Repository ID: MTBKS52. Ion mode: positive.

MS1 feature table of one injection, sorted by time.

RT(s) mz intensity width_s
619 297.243 2.2e1 12
619 477.277 3.4e1 6
619 111.983 2.5e1 19
620 366.154 3.6e1 8
620 376.313 2.8e1 4
620 382.272 2.6e1 5
620 677.379 2.2e1 7
621 1033.528 2.4e1 11
621 367.649 2.4e1 6
621 128.953 6.0e1 20
622 139.987 4.5e1 7
622 115.967 3.0e1 9
622 112.516 1.9e1 6
623 382.268 3.3e1 12
623 701.372 2.4e1 5
624 498.312 3.0e1 10
625 241.888 3.3e1 5
628 140.997 2.4e1 8
628 733.282 3.9e1 3
628 369.151 2.1e1 4
629 569.233 3.5e1 3
629 1043.504 2.1e1 5
629 704.328 8.3e1 11
629 366.149 6.1e1 9
629 358.164 3.2e1 6
629 336.261 3.1e1 3
630 368.147 6.7e1 13
630 515.318 6.3e1 10
630 477.282 3.3e1 3
630 779.287 2.4e1 4
630 730.776 2.2e1 5
630 677.363 4.5e1 4
630 734.299 2.4e1 5
630 293.220 2.3e1 5
631 243.214 3.6e1 5
631 660.358 3.2e1 6
631 115.964 2.7e1 13
631 732.769 2.2e1 7
631 1043.016 2.1e1 3
631 571.241 3.7e1 9
631 728.287 3.2e1 6
631 1044.534 1.9e1 7
632 471.083 2.0e1 2
632 154.992 2.3e1 4
633 241.887 3.5e1 4
633 368.648 2.6e1 7
633 595.281 2.2e1 2
633 184.983 2.6e1 6
633 715.321 2.2e1 4
633 366.649 2.2e1 4
633 703.352 2.1e1 4
634 1153.652 3.1e1 4
634 735.297 2.4e1 5
634 468.315 2.4e1 4
635 515.323 6.4e1 7
635 478.291 4.8e1 4
635 355.278 3.5e1 7
635 673.310 2.7e1 6
635 1209.903 1.9e1 4
636 141.960 5.7e1 26
636 677.368 4.1e1 3
636 568.248 2.1e1 5
637 625.808 2.6e1 4
637 779.321 2.1e1 4
637 540.306 7.8e1 11
637 366.153 4.2e1 5
637 1375.720 2.8e1 8
637 728.292 2.8e1 11
638 478.283 4.2e1 8
638 492.274 6.5e1 7
638 293.214 2.8e1 5
638 458.262 2.6e1 6
639 262.225 2.8e1 4
639 569.237 3.3e1 14
639 112.517 2.0e1 10
640 498.295 3.5e1 2
640 1210.386 1.9e1 3
640 243.213 3.1e1 4
640 412.208 2.2e1 4
641 286.121 3.5e1 6
641 182.978 2.7e1 4
641 468.311 2.5e1 5
641 702.347 3.6e1 5
642 241.888 3.4e1 6
642 625.810 2.4e1 4
642 141.000 2.2e1 8
642 186.963 5.8e1 10
642 575.212 2.2e1 6
643 1152.642 2.9e1 7
643 111.520 2.7e1 31
643 779.308 2.1e1 5
643 366.143 3.8e1 3
643 677.363 3.0e1 5
643 571.223 2.0e1 4
644 704.834 3.1e1 3
644 497.314 6.4e1 7
644 139.988 4.0e1 20
644 286.123 3.2e1 6
645 261.224 9.1e1 5
645 706.330 4.5e1 4
645 673.293 2.5e1 6
645 336.258 2.1e1 4
645 368.145 5.3e1 4
645 468.305 2.7e1 4
645 458.266 2.0e1 6
646 733.300 4.1e1 4
646 452.242 3.7e1 8
646 115.969 2.7e1 4
646 128.952 5.6e1 49
646 286.617 2.7e1 4
647 111.982 2.5e1 13
647 498.278 2.5e1 6
648 186.961 7.0e1 16
648 286.620 2.6e1 8
648 412.217 2.4e1 8
649 541.309 2.7e1 11
650 241.885 4.1e1 7
650 287.625 1.9e1 4
651 130.965 3.7e1 7
651 1046.533 2.3e1 6
651 348.135 1.9e1 16
652 184.985 3.8e1 14
653 617.258 5.1e1 6
653 595.295 4.3e1 4
653 115.968 2.9e1 5
656 141.960 7.3e1 18
656 143.960 3.6e1 44
657 1016.531 3.7e1 13
657 112.961 2.1e1 13
658 139.989 5.8e1 33
658 331.131 2.1e1 3
659 1017.545 2.1e1 5
660 278.218 8.4e1 9
660 494.320 2.7e1 5
663 334.248 5.1e1 4
663 494.327 4.5e1 11
663 145.933 2.0e1 4
663 505.259 5.0e1 6
663 469.236 2.6e1 6
664 111.519 3.5e1 29
665 130.967 4.4e1 36
666 241.889 4.4e1 10
666 1016.558 2.4e1 3
666 775.433 2.4e1 4
667 154.998 3.1e1 5
667 595.287 3.3e1 4
668 505.260 6.0e1 8
668 141.958 6.7e1 15
668 617.262 2.5e1 3
669 558.164 3.5e1 7
670 452.247 3.8e1 9
670 635.208 4.7e1 5
670 494.324 3.4e1 8
670 157.086 1.9e1 4
671 110.018 4.4e1 79
671 619.256 2.8e1 4
671 113.016 2.0e1 16
671 542.322 4.2e1 5
671 637.195 2.0e1 4
671 287.632 1.9e1 5
671 412.211 1.9e1 3
672 165.988 2.0e1 5
672 522.343 9.0e1 5
672 635.208 4.7e1 5
673 1352.749 2.5e1 4
673 258.894 2.3e1 4
673 1353.397 1.9e1 6
673 143.960 3.7e1 19
674 186.959 5.2e1 9
675 601.259 3.5e1 6
675 543.325 2.2e1 3
675 580.290 4.7e1 11
675 184.984 4.3e1 15
675 261.225 3.0e1 3
676 635.196 4.8e1 6
677 542.315 4.9e1 3
677 1352.724 3.1e1 4
678 287.631 2.0e1 4
678 632.190 3.4e1 2
678 562.177 2.0e1 6
679 619.268 3.2e1 4
679 529.244 6.2e1 4
679 497.308 5.5e1 4
679 991.509 2.2e1 3
679 569.226 2.0e1 9
680 558.167 9.5e1 19
680 143.958 3.4e1 7
680 732.292 2.2e1 3
680 636.215 2.2e1 3
680 483.324 2.0e1 6
680 563.179 3.2e1 3
681 470.239 9.0e1 6
681 559.172 8.3e1 6
681 291.197 4.2e1 5
681 1011.514 4.0e1 6
681 115.966 3.9e1 42
681 696.416 2.6e1 5
681 111.518 2.6e1 4
681 560.386 2.5e1 5
681 300.982 2.5e1 9
681 1352.402 2.4e1 4
681 1032.502 2.0e1 7
682 561.180 8.0e1 10
682 489.254 7.4e1 5
682 1009.504 6.9e1 14
682 546.358 6.2e1 10
682 110.017 3.7e1 8
682 1015.061 2.3e1 6
682 701.372 9.6e1 7
682 337.275 7.9e1 17
683 158.962 8.2e1 14
683 507.271 7.1e1 6
683 259.208 6.3e1 13
683 336.264 6.0e1 5
683 1051.618 3.2e1 4
683 115.962 2.3e1 8
683 559.181 7.5e1 8
683 560.180 4.6e1 6
683 275.208 4.3e1 4
683 534.215 3.3e1 5
683 1065.424 2.8e1 6
684 619.248 4.4e1 3
684 955.584 4.1e1 4
684 1038.473 2.8e1 5
684 703.383 1.9e1 5
685 184.987 3.4e1 7
685 642.243 2.3e1 8
685 983.547 8.6e1 15
685 632.195 5.2e1 21
685 998.620 5.0e1 10
685 240.101 3.6e1 10
685 1065.439 2.8e1 3
685 287.126 2.6e1 6
685 634.190 2.4e1 4
685 1062.459 2.1e1 7
686 482.327 5.6e1 9
686 636.196 3.5e1 3
686 620.259 3.2e1 4
686 546.787 2.8e1 4
686 1137.438 2.7e1 3
686 113.014 2.2e1 13
686 529.253 6.6e1 9
686 229.048 4.4e1 16
686 1048.562 2.8e1 4
686 562.298 2.6e1 5
686 490.265 2.4e1 5
686 1080.538 2.4e1 4
686 1120.581 2.2e1 6
687 635.206 9.2e1 18
687 633.201 8.0e1 22
687 412.215 6.0e1 8
687 288.632 5.0e1 11
687 502.324 2.9e1 4
687 1139.477 2.9e1 7
687 461.293 2.9e1 4
687 241.199 2.7e1 4
687 1039.659 6.0e1 5
687 287.632 5.9e1 8
687 547.310 5.6e1 5
687 637.199 5.1e1 7
687 130.963 2.7e1 5
687 508.274 2.4e1 8
688 460.281 7.8e1 10
688 601.263 6.1e1 9
688 600.181 2.3e1 7
688 956.563 2.3e1 4
689 500.277 8.3e1 18
689 506.265 4.4e1 8
689 526.265 3.5e1 4
689 1024.591 8.6e1 12
689 460.286 7.0e1 9
689 547.792 3.3e1 9
689 498.322 3.1e1 6
689 278.623 2.9e1 6
689 337.173 2.0e1 4
689 564.209 1.9e1 6
690 1046.558 4.8e1 8
690 560.386 4.4e1 5
690 1079.508 3.6e1 9
690 1072.484 3.5e1 6
690 528.236 7.0e1 14
690 186.963 3.3e1 6
690 184.989 2.4e1 5
691 569.232 6.0e1 5
691 1075.498 5.4e1 9
691 1058.641 4.7e1 10
691 544.791 3.6e1 5
691 985.559 3.4e1 6
691 577.222 3.2e1 4
691 617.245 3.1e1 8
691 573.234 2.5e1 7
691 568.227 9.1e1 8
691 997.621 8.2e1 16
691 1054.602 3.3e1 6
691 1059.614 3.3e1 4
691 1082.523 3.0e1 9
691 541.761 3.0e1 4
691 576.254 2.8e1 5
691 1087.531 2.0e1 3
692 569.240 8.0e1 7
692 559.177 5.7e1 6
692 548.296 4.3e1 9
692 521.781 4.1e1 6
692 560.187 3.8e1 7
692 567.218 3.0e1 3
692 1149.496 2.9e1 12
692 525.770 2.9e1 5
692 140.992 2.4e1 6
692 696.425 2.0e1 3
692 619.260 7.9e1 11
692 259.206 6.6e1 7
692 1010.501 3.4e1 4
692 1082.535 2.9e1 8
692 289.624 2.2e1 8
693 452.240 8.6e1 6
693 1039.670 5.1e1 4
693 1077.498 5.0e1 10
693 1041.581 4.1e1 8
693 288.130 2.6e1 11
693 130.968 2.0e1 5
693 511.251 5.6e1 5
693 1074.524 3.5e1 5
693 502.320 2.8e1 5
693 115.966 2.5e1 5
693 241.883 2.4e1 5
693 582.265 1.9e1 5
694 571.244 5.3e1 6
694 141.963 4.2e1 4
694 526.277 2.7e1 7
694 635.198 7.8e1 8
694 610.254 3.4e1 5
694 1101.517 2.2e1 6
695 337.275 9.6e1 18
695 507.271 6.6e1 12
695 1075.513 5.3e1 5
695 1009.507 4.9e1 4
695 574.252 3.0e1 11
695 1072.496 2.9e1 4
695 1076.483 2.7e1 5
695 481.303 2.6e1 5
695 564.204 2.3e1 6
695 1067.465 2.1e1 5
695 1063.406 1.9e1 4
696 470.234 9.0e1 9
696 334.246 6.6e1 4
696 545.786 4.9e1 16
696 229.051 4.2e1 4
696 1078.509 4.1e1 5
696 1080.500 3.0e1 5
696 406.179 2.6e1 14
696 542.762 2.4e1 4
697 580.278 8.3e1 4
697 338.275 3.5e1 4
697 241.197 3.1e1 7
697 985.560 3.0e1 3
697 568.237 8.2e1 7
697 511.254 5.0e1 3
697 634.202 2.7e1 4
697 413.212 2.2e1 4
698 578.224 2.4e1 4
698 1156.556 1.9e1 5
698 471.218 7.3e1 4
698 560.374 6.4e1 12
698 541.246 1.9e1 8
699 287.633 5.4e1 8
699 336.261 4.8e1 3
699 184.983 3.3e1 4
699 574.241 3.1e1 6
699 286.125 3.0e1 6
699 240.103 2.6e1 5
699 309.205 2.4e1 3
699 548.800 2.1e1 4
700 141.962 5.1e1 5
700 412.203 4.9e1 4
700 571.238 4.8e1 7
700 597.298 4.7e1 7
700 288.628 4.6e1 5
700 576.252 3.1e1 3
700 575.239 2.4e1 3
700 287.124 3.4e1 5
701 452.241 8.8e1 3
701 569.231 6.0e1 4
701 287.628 5.7e1 5
701 597.311 5.4e1 9
701 610.239 3.2e1 8
701 619.256 8.3e1 4
701 601.262 6.1e1 10
701 288.634 3.6e1 3
701 130.964 2.6e1 11
702 635.200 9.1e1 6
702 113.967 4.7e1 4
702 634.199 2.9e1 4
703 569.239 6.0e1 5
703 186.958 4.3e1 8
703 617.246 2.8e1 9
703 355.273 2.5e1 3
704 454.295 7.7e1 3
704 597.300 4.9e1 8
704 611.242 1.9e1 5
705 158.963 8.3e1 8
